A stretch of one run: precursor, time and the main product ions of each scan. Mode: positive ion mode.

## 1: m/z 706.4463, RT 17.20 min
m/z 183.9684 = 101 | 235.0401 = 84 | 279.1292 = 46 | 305.1917 = 123 | 349.2072 = 60 | 549.2443 = 57 | 615.4293 = 45 | 633.4371 = 70 | 637.4106 = 79 | 655.3326 = 73 | 671.4026 = 192 | 688.4338 = 88 | 689.4156 = 999.

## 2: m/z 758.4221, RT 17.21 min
m/z 184.0030 = 267 | 289.1447 = 45 | 493.2435 = 900 | 529.4559 = 45 | 573.3430 = 105 | 740.4622 = 144 | 741.3950 = 999.

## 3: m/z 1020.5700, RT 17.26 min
m/z 265.1696 = 76 | 493.2839 = 295 | 494.2134 = 288 | 495.2989 = 168 | 549.3088 = 185 | 550.3660 = 309 | 551.3236 = 198 | 777.4843 = 157 | 778.3755 = 570 | 779.3807 = 999 | 780.0225 = 67 | 834.4596 = 342 | 835.4471 = 826 | 985.4547 = 43 | 1002.5732 = 134 | 1003.5160 = 452.

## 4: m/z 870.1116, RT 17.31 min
m/z 339.9509 = 152 | 496.0728 = 999 | 514.0430 = 77 | 853.1075 = 215.

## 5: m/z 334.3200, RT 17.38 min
m/z 108.1118 = 181 | 161.1291 = 223 | 242.7482 = 190 | 274.2911 = 224 | 285.2965 = 465 | 334.3211 = 999.

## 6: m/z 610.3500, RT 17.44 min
m/z 150.9562 = 57 | 152.9464 = 212 | 165.0182 = 89 | 209.0363 = 89 | 241.0112 = 49 | 253.0683 = 62 | 283.0243 = 52 | 284.0452 = 40 | 285.0296 = 286 | 291.1793 = 274 | 292.1842 = 52 | 329.0477 = 63 | 335.2159 = 130 | 355.0367 = 53 | 465.2183 = 64 | 466.2024 = 186 | 467.1630 = 999 | 592.3560 = 122 | 593.3157 = 508.

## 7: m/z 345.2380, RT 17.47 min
m/z 233.0688 = 54 | 245.1105 = 999 | 289.1318 = 134 | 313.1718 = 173 | 315.1917 = 161 | 326.2631 = 86 | 327.1957 = 481.

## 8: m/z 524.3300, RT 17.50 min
m/z 184.0216 = 999 | 185.0078 = 84 | 505.3311 = 202 | 506.3333 = 129.

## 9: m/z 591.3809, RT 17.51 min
m/z 208.1060 = 92 | 239.0981 = 193 | 252.1118 = 99 | 253.1121 = 48 | 264.1334 = 73 | 266.1447 = 66 | 283.1426 = 92 | 292.1481 = 59 | 296.1497 = 509 | 308.1843 = 50 | 334.1848 = 158 | 339.1905 = 91 | 352.2273 = 60 | 366.2373 = 49 | 380.2389 = 87 | 383.2589 = 190 | 396.2467 = 92 | 397.2869 = 69 | 410.2733 = 85 | 422.2779 = 44 | 427.2772 = 514 | 440.3005 = 999 | 443.2221 = 102 | 456.2910 = 64 | 457.2584 = 154 | 471.2741 = 79 | 484.3842 = 100 | 485.3386 = 271 | 499.3238 = 41 | 500.3437 = 181 | 515.3002 = 509 | 528.3309 = 244 | 573.3534 = 134 | 574.3882 = 575.

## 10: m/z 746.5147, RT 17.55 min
m/z 183.9850 = 429 | 547.4155 = 52 | 605.5446 = 775 | 711.4742 = 208 | 728.3756 = 120 | 729.5215 = 999 | 746.5148 = 83.

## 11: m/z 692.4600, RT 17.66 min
m/z 183.9931 = 775 | 235.0307 = 80 | 279.1250 = 41 | 291.1629 = 126 | 335.2247 = 78 | 545.2288 = 61 | 549.2139 = 56 | 563.2578 = 230 | 578.3355 = 83 | 600.4340 = 57 | 601.3289 = 343 | 618.4181 = 130 | 619.3334 = 769 | 632.4017 = 59 | 639.4944 = 43 | 657.3909 = 326 | 674.4057 = 286 | 675.4111 = 999.

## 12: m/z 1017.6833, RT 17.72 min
m/z 478.3356 = 176 | 496.3427 = 950 | 504.3405 = 117 | 510.3601 = 72 | 522.3417 = 999 | 536.3496 = 60 | 625.4660 = 403 | 679.4246 = 68.

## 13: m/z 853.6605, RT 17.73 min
m/z 285.0922 = 73 | 325.1254 = 64 | 522.3318 = 999 | 523.3016 = 50 | 524.3489 = 114 | 569.2691 = 544 | 570.2641 = 78 | 609.3004 = 439 | 610.3076 = 53 | 793.5048 = 331 | 836.5273 = 192 | 837.5558 = 43.

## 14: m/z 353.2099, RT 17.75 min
m/z 227.0791 = 94 | 241.0561 = 73 | 269.1094 = 87 | 283.1110 = 132 | 297.1421 = 635 | 311.1737 = 47 | 315.1894 = 230 | 317.2216 = 93 | 318.2911 = 83 | 325.1950 = 72 | 334.2723 = 53 | 335.2599 = 999 | 336.2897 = 904.

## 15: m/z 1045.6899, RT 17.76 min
m/z 504.3126 = 88 | 505.3948 = 86 | 522.3494 = 999 | 523.3474 = 778 | 524.3459 = 869 | 536.4526 = 73 | 537.4285 = 54 | 538.3981 = 77 | 706.4652 = 59 | 707.4219 = 168.

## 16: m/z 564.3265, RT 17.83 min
m/z 150.9795 = 135 | 209.0717 = 83 | 283.0514 = 102 | 291.2055 = 56 | 335.2216 = 52 | 421.1596 = 999 | 547.3138 = 247.

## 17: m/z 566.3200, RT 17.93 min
m/z 121.0640 = 384 | 147.0795 = 86 | 151.0144 = 114 | 152.0176 = 49 | 153.0117 = 999 | 165.0899 = 217 | 247.2040 = 197 | 291.2305 = 103.

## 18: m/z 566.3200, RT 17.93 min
m/z 152.9146 = 117 | 209.0276 = 81 | 285.0131 = 95 | 291.1467 = 52 | 335.1820 = 49 | 422.2096 = 72 | 423.1279 = 999 | 549.2863 = 277.

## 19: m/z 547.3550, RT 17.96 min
m/z 252.1340 = 58 | 264.1565 = 43 | 290.1573 = 83 | 292.1466 = 52 | 308.1768 = 41 | 339.1936 = 120 | 352.2397 = 89 | 353.2728 = 64 | 357.2257 = 42 | 366.2437 = 114 | 371.2390 = 75 | 378.2384 = 254 | 383.2418 = 284 | 396.2572 = 425 | 399.2225 = 116 | 401.2538 = 46 | 411.2985 = 54 | 413.2477 = 154 | 424.2841 = 184 | 427.2448 = 110 | 440.3507 = 70 | 441.3124 = 721 | 455.3068 = 47 | 456.3178 = 84 | 471.3418 = 999 | 484.3026 = 345 | 529.3409 = 81 | 530.3443 = 564.

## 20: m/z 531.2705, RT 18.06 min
m/z 117.0063 = 40 | 119.0320 = 199 | 132.9788 = 178 | 235.0802 = 402 | 237.0830 = 46 | 243.0346 = 183 | 247.0739 = 42 | 261.0517 = 75 | 279.0563 = 105 | 291.1611 = 54 | 307.0505 = 404 | 335.1831 = 52 | 373.1329 = 155 | 387.1663 = 310 | 388.1869 = 84 | 389.2722 = 999 | 390.2366 = 859 | 390.8593 = 43 | 397.1312 = 298 | 411.1008 = 558 | 512.3042 = 118 | 513.3065 = 579 | 514.3123 = 201.

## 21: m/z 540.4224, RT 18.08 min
m/z 162.9958 = 45 | 181.0476 = 57 | 225.0512 = 312 | 270.2522 = 63 | 281.1237 = 661 | 282.0984 = 52 | 341.2054 = 41 | 342.1744 = 94 | 358.1978 = 527 | 393.1860 = 49 | 484.3711 = 46 | 496.4074 = 53 | 504.4097 = 46 | 505.3632 = 42 | 522.3828 = 999 | 523.3463 = 665 | 531.9551 = 53.

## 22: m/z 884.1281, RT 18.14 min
m/z 339.9562 = 126 | 510.0765 = 999 | 528.0523 = 77 | 867.0222 = 101.

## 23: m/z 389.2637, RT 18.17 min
m/z 129.0314 = 250 | 315.1992 = 999 | 319.1374 = 76 | 333.1390 = 46 | 343.1942 = 105.

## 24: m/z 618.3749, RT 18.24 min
m/z 235.0447 = 46 | 289.1277 = 52 | 291.1519 = 62 | 461.1745 = 69 | 475.2445 = 50 | 531.2272 = 318 | 573.4465 = 60 | 583.3281 = 42 | 600.3749 = 204 | 601.3919 = 999 | 618.3701 = 91.

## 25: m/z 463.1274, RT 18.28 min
m/z 155.0099 = 70 | 197.0201 = 112 | 279.1518 = 54 | 308.2932 = 85 | 309.2955 = 47 | 315.2271 = 90 | 329.2449 = 57 | 333.2378 = 93 | 347.2210 = 74 | 351.2033 = 365 | 352.2082 = 41 | 353.2014 = 329 | 363.1687 = 64 | 375.2847 = 223 | 389.1778 = 999 | 393.2969 = 58 | 406.2216 = 106 | 407.2304 = 80 | 417.2664 = 43 | 417.3300 = 237 | 427.2817 = 125 | 431.3120 = 140 | 445.3657 = 47.

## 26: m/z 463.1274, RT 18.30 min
m/z 196.9437 = 237 | 309.3137 = 44 | 360.2936 = 59 | 361.2782 = 75 | 363.3490 = 60 | 379.2630 = 52 | 381.2103 = 130 | 389.1627 = 999 | 390.2420 = 54 | 393.1517 = 85 | 403.1883 = 65 | 406.2263 = 69 | 407.2527 = 547 | 417.2562 = 205 | 419.2206 = 77 | 420.2950 = 367 | 425.1665 = 91 | 427.2513 = 214 | 431.2662 = 274 | 433.1813 = 48 | 435.2772 = 265 | 444.3140 = 92 | 445.2822 = 735 | 446.1889 = 135 | 454.1270 = 48 | 454.7863 = 47.

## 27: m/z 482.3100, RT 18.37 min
m/z 283.1294 = 57 | 339.2681 = 204 | 340.2765 = 161 | 341.2781 = 999 | 426.2321 = 47 | 464.3102 = 177 | 465.3661 = 273.

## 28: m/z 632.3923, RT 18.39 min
m/z 184.0023 = 43 | 249.1179 = 57 | 305.1962 = 90 | 319.2751 = 46 | 349.2606 = 75 | 403.1787 = 51 | 423.4184 = 43 | 447.2085 = 44 | 461.2901 = 50 | 475.2099 = 101 | 491.3308 = 88 | 518.2353 = 137 | 529.3721 = 165 | 541.2526 = 56 | 551.2962 = 43 | 559.2247 = 100 | 596.4009 = 41 | 597.3209 = 119 | 602.3423 = 306 | 614.3651 = 497 | 615.4202 = 999 | 616.3882 = 51 | 623.6910 = 83.

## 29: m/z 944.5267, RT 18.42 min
m/z 292.1743 = 154 | 374.3904 = 78 | 399.3845 = 78 | 448.7610 = 66 | 549.3799 = 415 | 567.3681 = 74 | 684.5262 = 534 | 703.4293 = 267 | 759.7753 = 104 | 763.3701 = 73 | 777.4166 = 137 | 783.4684 = 64 | 793.5616 = 205 | 808.7057 = 68 | 821.7557 = 74 | 830.3530 = 116 | 832.7576 = 68 | 833.5424 = 350 | 844.6293 = 77 | 853.5608 = 202 | 858.0972 = 102 | 859.7414 = 102 | 882.5098 = 69 | 883.5271 = 77 | 890.0905 = 101 | 891.6219 = 74 | 898.5797 = 112 | 900.6814 = 178 | 901.5145 = 101 | 908.3914 = 275 | 909.5659 = 222 | 910.7653 = 93 | 926.5624 = 999 | 927.5524 = 746 | 930.1627 = 88 | 936.4590 = 73.

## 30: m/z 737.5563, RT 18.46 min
m/z 184.0499 = 60 | 235.1402 = 62 | 260.1743 = 46 | 263.1830 = 275 | 279.1033 = 50 | 292.1844 = 73 | 323.1659 = 42 | 451.2325 = 46 | 477.3846 = 73 | 479.3213 = 42 | 552.4403 = 71 | 597.4044 = 41 | 608.2784 = 63 | 635.5709 = 47 | 639.5497 = 169 | 640.4321 = 40 | 663.3364 = 41 | 664.4627 = 105 | 668.2810 = 44 | 672.6729 = 75 | 677.4359 = 468 | 681.3553 = 72 | 682.3300 = 73 | 691.3815 = 76 | 693.4141 = 80 | 701.6085 = 102 | 702.5444 = 102 | 707.6058 = 51 | 719.4521 = 491 | 720.4472 = 999 | 721.3876 = 51.

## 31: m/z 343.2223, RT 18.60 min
m/z 231.1046 = 75 | 233.1390 = 41 | 240.2505 = 110 | 259.0876 = 82 | 261.2193 = 45 | 269.1649 = 91 | 273.1952 = 46 | 283.0454 = 89 | 285.2047 = 54 | 286.2667 = 81 | 287.0986 = 452 | 297.1581 = 95 | 299.2009 = 76 | 301.1773 = 62 | 307.1917 = 146 | 315.1692 = 753 | 316.1253 = 42 | 324.2240 = 75 | 325.1824 = 999 | 326.2320 = 85 | 327.0622 = 111.

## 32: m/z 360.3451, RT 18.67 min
m/z 122.0040 = 39 | 132.0764 = 49 | 150.0336 = 32 | 255.2118 = 121 | 298.2755 = 202 | 304.2408 = 481 | 314.3131 = 20 | 324.3172 = 34 | 328.2362 = 49 | 342.1999 = 146 | 343.1668 = 56 | 360.3501 = 999.

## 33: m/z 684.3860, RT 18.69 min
m/z 183.9904 = 49 | 419.1957 = 64 | 429.0729 = 132 | 573.3157 = 182 | 666.3935 = 124 | 667.3706 = 999.

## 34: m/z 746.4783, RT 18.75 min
m/z 184.0100 = 303 | 561.3588 = 75 | 599.3069 = 519 | 605.5417 = 414 | 617.3011 = 999 | 655.3749 = 565 | 673.2896 = 427 | 711.4504 = 633 | 728.3467 = 152 | 729.4285 = 238.

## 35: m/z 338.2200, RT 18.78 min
m/z 161.0424 = 70 | 174.0573 = 176 | 267.2047 = 57 | 281.1181 = 742 | 282.1385 = 999 | 302.2477 = 216 | 303.2585 = 126 | 319.2552 = 140 | 320.2675 = 666 | 321.2559 = 353 | 323.1640 = 922.

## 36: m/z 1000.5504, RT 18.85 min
m/z 265.0644 = 52 | 327.1440 = 51 | 457.1863 = 75 | 475.2402 = 156 | 549.2899 = 999 | 569.3123 = 117 | 740.7612 = 73 | 741.4603 = 498 | 759.3672 = 641 | 793.3713 = 170 | 833.4601 = 474 | 965.4182 = 308 | 982.6023 = 94 | 983.5723 = 52.

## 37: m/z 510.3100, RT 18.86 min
m/z 104.1065 = 161 | 184.0725 = 999 | 185.0761 = 72 | 191.0329 = 218 | 247.0952 = 407 | 248.0984 = 124 | 323.1263 = 51.

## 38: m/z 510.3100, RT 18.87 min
m/z 184.0069 = 261 | 247.0514 = 89 | 367.2675 = 214 | 368.2632 = 189 | 369.2781 = 999 | 492.3445 = 396 | 493.3359 = 94.

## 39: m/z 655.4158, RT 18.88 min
m/z 184.0723 = 999 | 185.0760 = 138 | 219.1727 = 159 | 259.1675 = 125 | 298.3088 = 257 | 324.3048 = 99 | 340.2995 = 44 | 543.1879 = 47 | 580.8804 = 127 | 596.9131 = 218 | 599.3542 = 44 | 614.9218 = 40 | 637.9744 = 185.

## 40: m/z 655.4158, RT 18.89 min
m/z 184.0194 = 126 | 259.1390 = 151 | 298.2746 = 70 | 581.3575 = 111 | 599.3155 = 350 | 625.5889 = 47 | 637.4882 = 999 | 638.4183 = 84.

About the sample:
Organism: Homo sapiens
Mass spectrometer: LTQ Orbitrap Velos
Preparation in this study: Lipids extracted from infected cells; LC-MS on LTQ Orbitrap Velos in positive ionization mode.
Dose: MOI 5
Time: 72 h post-infection
Treatment: icSARS-CoV infection
Material: cells
Method: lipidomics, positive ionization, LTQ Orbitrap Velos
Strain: 2B4
Study: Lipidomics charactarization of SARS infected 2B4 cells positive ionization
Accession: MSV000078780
